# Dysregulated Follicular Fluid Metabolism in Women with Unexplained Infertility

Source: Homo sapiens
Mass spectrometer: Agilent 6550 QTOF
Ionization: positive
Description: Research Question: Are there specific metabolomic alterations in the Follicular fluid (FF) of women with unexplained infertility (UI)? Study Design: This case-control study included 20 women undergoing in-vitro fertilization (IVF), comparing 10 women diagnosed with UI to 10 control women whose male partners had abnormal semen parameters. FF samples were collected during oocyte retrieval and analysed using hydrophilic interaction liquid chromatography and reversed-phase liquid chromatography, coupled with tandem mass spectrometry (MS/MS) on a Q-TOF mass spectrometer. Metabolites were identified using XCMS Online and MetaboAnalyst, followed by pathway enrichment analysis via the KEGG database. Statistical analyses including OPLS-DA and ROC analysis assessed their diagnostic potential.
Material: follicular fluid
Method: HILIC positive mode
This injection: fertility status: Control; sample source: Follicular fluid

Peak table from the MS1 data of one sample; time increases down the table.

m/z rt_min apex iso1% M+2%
870.7369 17.57 4.3e3 - -
523.4669 17.57 3.9e3 - -
877.7185 17.57 3.8e3 - -
799.6703 17.57 3.5e3 - -
433.0983 17.57 2.9e3 - -
844.7297 17.57 2.6e3 - -
858.7457 17.57 2.3e3 - -
268.1545 17.57 2.0e3 - -
910.7779 17.57 1.7e3 - -
879.7331 17.65 7.8e3 - -
905.7465 17.65 7.2e3 52 -
551.4980 17.65 6.1e3 - -
860.7618 17.65 5.1e3 - -
853.7184 17.65 4.9e3 - -
666.6116 17.65 4.4e3 - -
549.4823 17.65 4.0e3 - -
827.7015 17.65 3.9e3 69 -
575.4976 17.65 3.8e3 - -
601.5140 17.65 3.7e3 - -
537.4838 17.65 3.7e3 - -
926.7985 17.65 3.5e3 58 -
801.6853 17.65 2.7e3 - -
109.0507 17.65 2.7e3 - -
115.0920 17.65 2.4e3 - -
912.7877 17.65 2.2e3 - -
243.1108 17.65 2.2e3 - -
114.0644 17.65 1.9e3 - -
881.7482 17.71 1.2e4 54 28
864.7910 17.71 9.6e3 47 -
838.7758 17.71 9.4e3 57 -
862.7772 17.71 8.9e3 61 -
577.5133 17.71 7.0e3 - -
855.7325 17.71 6.2e3 64 33
890.8073 17.71 6.0e3 59 -
907.7634 17.71 6.0e3 60 -
603.5279 17.71 4.9e3 - -
888.7928 17.71 4.4e3 - -
579.5284 17.71 2.0e3 - -
974.8646 17.77 3.5e3 - -
948.8508 17.77 2.7e3 - -
918.8353 17.77 2.6e3 - -
916.8211 17.77 2.4e3 - -
801.1382 17.86 2.8e3 - -
893.8244 17.86 2.0e3 - -
151.0931 17.86 1.8e3 - -
607.2592 17.92 6.8e3 63 -
411.1073 17.92 3.1e3 - -
600.5125 17.92 2.5e3 - -
108.0432 17.92 1.8e3 - -
678.4739 17.92 1.5e3 - -
256.2967 17.92 1.2e3 - -
161.0437 18.01 2.5e3 - -
173.0716 18.01 2.5e3 - -
280.1903 18.01 1.5e3 - -
544.4517 18.06 2.2e3 - -
152.0789 18.06 1.9e3 - -
458.3435 18.06 1.5e3 - -
377.3215 18.06 1.5e3 - -
251.1151 18.16 3.2e3 - -
176.0898 18.16 1.5e3 - -
612.3623 18.16 1.3e3 - -
363.3061 18.16 1.1e3 - -
310.1641 18.21 1.8e3 - -
682.6657 18.21 1.5e3 - -
802.1419 18.21 1.5e3 - -
204.1550 18.21 1.4e3 - -
217.0878 18.29 4.1e3 - -
119.0144 18.29 1.9e3 - -
287.1028 18.29 1.9e3 - -
291.0873 18.29 1.7e3 - -
136.0124 18.29 1.5e3 - -
151.1270 18.29 1.5e3 - -
610.1781 18.29 1.2e3 - -
335.0963 18.34 3.8e3 - -
169.0948 18.34 1.7e3 - -
536.1596 18.34 1.3e3 - -
170.0936 18.34 1.3e3 - -
317.1114 18.44 4.3e3 - -
244.1106 18.44 2.4e3 - -
192.0746 18.44 2.3e3 - -
283.1720 18.44 2.1e3 - -
310.1450 18.44 2.0e3 - -
172.1506 18.44 1.8e3 - -
654.6351 18.44 1.7e3 - -
241.1259 18.44 1.6e3 - -
225.1316 18.44 1.6e3 - -
150.0233 18.44 1.6e3 - -
110.0951 18.44 1.6e3 - -
260.0935 18.44 1.5e3 - -
252.1193 18.44 1.4e3 - -
178.0583 18.50 2.6e3 - -
780.5507 18.50 1.8e3 - -
139.1228 18.50 1.6e3 - -
281.1392 18.50 1.6e3 - -
363.1714 18.50 1.5e3 - -
482.2589 18.50 1.4e3 - -
327.1977 18.50 1.4e3 - -
782.7126 18.50 1.4e3 - -
349.1135 18.50 1.3e3 - -
373.1188 18.50 1.3e3 - -
222.0769 18.58 2.0e3 - -
264.0839 18.58 1.5e3 - -
230.1049 18.58 1.5e3 - -
163.0406 18.58 1.5e3 - -
395.2279 18.58 1.4e3 - -
381.1868 18.64 2.0e3 - -
353.1896 18.64 1.8e3 - -
546.4818 18.64 1.8e3 - -
248.0694 18.64 1.6e3 - -
296.1296 18.64 1.6e3 - -
681.4789 18.64 1.5e3 - -
583.1553 18.64 1.5e3 - -
480.2443 18.64 1.4e3 - -
406.2147 18.64 1.4e3 - -
557.4387 18.64 1.3e3 - -
512.4985 18.64 1.3e3 - -
110.0347 18.75 1.9e3 - -
198.1232 18.75 1.8e3 - -
309.1800 18.75 1.6e3 - -
469.3881 18.75 1.4e3 - -
120.0802 18.75 1.4e3 - -
312.3592 18.80 1.8e3 - -
152.0755 18.80 1.6e3 - -
478.2309 18.80 1.4e3 - -
530.3060 18.88 2.6e3 - -
112.1110 18.88 2.3e3 - -
277.1081 18.88 2.2e3 - -
601.4654 18.88 1.3e3 - -
608.3831 18.88 1.3e3 - -
202.1143 19.04 1.7e3 - -
184.1078 19.04 1.6e3 - -
575.0723 19.04 1.2e3 - -
386.0441 19.04 1.2e3 - -
345.1060 19.10 1.3e3 - -
536.1599 19.10 1.2e3 - -
266.1200 19.18 1.2e3 - -
304.0792 19.24 2.8e3 - -
307.1289 19.24 1.7e3 - -
214.2504 19.24 1.4e3 - -
336.1000 19.24 1.1e3 - -
301.1371 19.35 1.7e3 - -
340.1899 19.35 1.4e3 - -
468.2439 19.41 1.7e3 - -
379.1964 19.41 1.2e3 - -
295.0145 19.48 1.7e3 - -
121.0351 19.48 1.5e3 - -
312.3594 19.48 1.3e3 - -
410.9299 19.54 1.8e3 - -
247.1073 19.54 1.4e3 - -
152.0785 19.65 1.9e3 - -
738.9160 19.65 1.4e3 - -
136.0136 19.65 1.3e3 - -
296.1130 19.65 1.2e3 - -
331.1274 19.70 2.2e3 - -
291.0879 19.70 1.6e3 - -
142.0942 19.79 2.2e3 - -
408.9327 19.79 1.8e3 - -
318.0990 19.79 1.7e3 - -
244.1144 19.79 1.7e3 - -
639.6504 19.79 1.7e3 - -
541.4443 19.79 1.4e3 - -
271.1650 19.79 1.3e3 - -
327.1981 19.79 1.3e3 - -
788.6033 19.79 1.1e3 - -
266.1080 19.84 1.6e3 - -
198.1236 19.84 1.3e3 - -
761.5808 19.95 1.6e3 - -
641.1871 19.95 1.1e3 - -
645.4919 19.95 1.0e3 - -
169.0952 20.01 1.9e3 - -
239.0297 20.01 1.6e3 - -
321.1579 20.01 1.3e3 - -
447.1282 20.09 2.0e3 - -
680.9576 20.09 2.0e3 - -
622.9998 20.09 1.9e3 - -
359.1264 20.09 1.6e3 - -
349.1783 20.09 1.5e3 - -
186.1222 20.09 1.5e3 - -
324.1563 20.09 1.4e3 - -
238.0615 20.15 1.8e3 - -
244.2613 20.15 1.3e3 - -
305.1543 20.24 2.6e3 - -
115.0911 20.24 1.7e3 - -
526.8475 20.24 1.4e3 - -
281.1407 20.29 1.4e3 - -
160.1308 20.29 1.2e3 - -
686.4336 20.29 1.1e3 - -
334.1080 20.36 2.4e3 - -
621.0024 20.36 1.8e3 - -
200.2353 20.36 1.5e3 - -
324.1654 20.36 1.2e3 - -
221.0192 20.42 7.5e3 - -
293.0166 20.42 5.1e3 - -
394.1989 20.42 2.2e3 - -
335.1758 20.42 1.3e3 - -
565.0420 20.50 2.4e3 - -
547.1642 20.50 1.8e3 - -
272.0989 20.50 1.7e3 - -
277.1032 20.50 1.5e3 - -
290.1197 20.50 1.5e3 - -
681.4782 20.50 1.5e3 - -
459.1834 20.50 1.3e3 - -
611.6209 20.56 1.9e3 - -
678.9607 20.56 1.5e3 - -
563.0442 20.66 3.5e3 - -
775.5976 20.66 1.8e3 - -
596.5957 20.66 1.7e3 - -
244.1124 20.66 1.7e3 - -
773.5832 20.66 1.6e3 - -
874.7782 20.66 1.4e3 - -
473.3405 20.66 1.3e3 - -
248.1663 20.66 1.3e3 - -
257.0403 20.72 3.6e3 - -
759.5664 20.72 1.6e3 - -
104.0149 20.72 1.4e3 - -
376.1474 20.72 1.3e3 - -
121.0364 20.72 1.3e3 - -
367.1679 20.80 1.7e3 - -
816.6323 20.80 1.5e3 - -
480.2441 20.80 1.5e3 - -
136.0147 20.80 1.0e3 - -
321.1614 20.86 1.7e3 - -
273.0891 20.86 1.4e3 - -
172.1506 20.86 1.2e3 - -
624.6228 20.86 1.2e3 - -
784.5765 20.86 1.2e3 - -
231.1205 20.94 1.9e3 - -
170.0935 20.94 1.5e3 - -
252.1188 20.94 1.3e3 - -
703.5321 20.94 1.3e3 - -
359.1186 21.00 1.3e3 - -
356.1651 21.00 1.2e3 - -
155.1160 21.00 1.2e3 - -
545.1674 21.09 2.1e3 - -
801.6135 21.09 2.0e3 - -
253.0357 21.09 1.8e3 - -
271.1661 21.09 1.2e3 - -
487.3563 21.15 1.8e3 - -
301.1190 21.15 1.5e3 - -
458.3453 21.15 1.3e3 - -
227.1197 21.24 1.4e3 - -
747.5630 21.24 1.4e3 - -
426.9039 21.24 1.3e3 - -
312.3593 21.24 1.3e3 - -
812.6084 21.24 1.1e3 - -
264.1046 21.30 1.8e3 - -
337.1529 21.30 1.5e3 - -
186.1220 21.30 1.3e3 - -
766.5302 21.30 1.3e3 - -
260.0930 21.30 1.2e3 - -
138.1000 21.30 1.2e3 - -
424.2245 21.38 1.7e3 - -
309.1802 21.38 1.4e3 - -
200.2351 21.38 1.4e3 - -
386.0445 21.38 1.3e3 - -
836.6065 21.38 1.1e3 - -
256.2971 21.44 1.6e3 - -
140.0789 21.44 1.3e3 - -
155.0796 21.44 1.2e3 - -
120.0799 21.44 1.1e3 - -
581.5667 21.53 4.3e3 42 -
178.1388 21.53 1.8e3 - -
269.1013 21.53 1.6e3 - -
214.1180 21.53 1.5e3 - -
255.5999 21.53 1.4e3 - -
310.1481 21.59 1.6e3 - -
114.8915 21.59 1.4e3 - -
371.3228 21.59 1.3e3 - -
128.0698 21.59 1.2e3 - -
398.1970 21.59 1.2e3 - -
570.2165 21.59 1.1e3 - -
216.1338 21.59 1.0e3 - -
244.2608 21.66 1.2e3 - -
112.8944 21.72 3.5e3 - -
721.5002 21.72 2.0e3 - -
623.6138 21.72 1.6e3 - -
749.5103 21.72 1.3e3 - -
153.1367 21.72 1.3e3 - -
584.2319 21.72 1.3e3 - -
277.1085 21.81 2.2e3 - -
213.1326 21.81 1.5e3 - -
150.0218 21.81 1.4e3 - -
126.0553 21.81 1.2e3 - -
293.1522 21.81 1.2e3 - -
681.4779 21.81 1.1e3 - -
157.1679 21.87 5.1e3 - -
191.1518 21.87 4.9e3 - -
541.4448 21.87 1.4e3 - -
305.2994 21.87 1.2e3 - -
326.8963 22.01 7.3e3 - -
366.0836 22.01 4.4e3 - -
324.0740 22.01 4.2e3 - -
589.2177 22.01 4.2e3 - -
352.0690 22.01 3.1e3 - -
112.1108 22.01 2.2e3 - -
100.1107 22.01 1.6e3 - -
224.1211 22.09 3.8e3 - -
295.0219 22.09 3.5e3 - -
716.5416 22.09 1.3e3 - -
418.1691 22.15 2.1e3 - -
391.3374 22.15 1.1e3 - -
311.1237 22.25 4.3e3 - -
859.2536 22.25 2.9e3 - -
473.3396 22.25 2.1e3 - -
881.2342 22.25 1.7e3 - -
557.4393 22.25 1.5e3 - -
119.1040 22.25 1.2e3 - -
401.1499 22.31 4.1e3 - -
445.0910 22.31 4.0e3 - -
294.3123 22.31 2.1e3 - -
447.0879 22.31 1.7e3 - -
385.1750 22.39 7.0e3 29 -
403.1060 22.39 4.9e3 - -
599.2029 22.39 4.4e3 32 -
597.2448 22.39 2.9e3 - -
431.1138 22.39 1.7e3 - -
583.2287 22.46 1.2e4 27 13
705.3144 22.46 1.1e4 43 -
721.2883 22.46 1.0e4 35 23
719.3299 22.46 6.3e3 47 -
735.3038 22.46 5.9e3 37 -
737.2623 22.46 3.1e3 - -
801.6134 22.46 1.8e3 - -
277.1108 22.46 1.7e3 - -
496.3348 22.46 1.3e3 - -
569.2137 22.53 1.2e4 29 14
691.2988 22.53 1.2e4 35 -
707.2732 22.53 9.4e3 41 -
389.0908 22.53 5.1e3 - -
585.1873 22.53 4.2e3 - -
475.2932 22.53 3.0e3 - -
723.2468 22.53 2.7e3 - -
775.5979 22.53 1.9e3 - -
571.1709 22.53 1.4e3 - -
816.6326 22.53 1.2e3 - -
359.1019 22.60 1.2e4 24 19
555.1980 22.60 6.1e3 - -
677.2826 22.60 6.1e3 - -
693.2579 22.60 4.8e3 - -
375.0758 22.60 2.3e3 - -
455.1146 22.60 2.2e3 - -
433.0732 22.60 2.0e3 - -
415.1017 22.68 5.5e3 - -
431.0754 22.68 3.9e3 - -
473.0599 22.68 2.3e3 - -
417.0988 22.68 2.1e3 - -
417.0599 22.68 2.1e3 - -
627.1723 22.68 1.8e3 - -
489.0340 22.68 1.7e3 - -
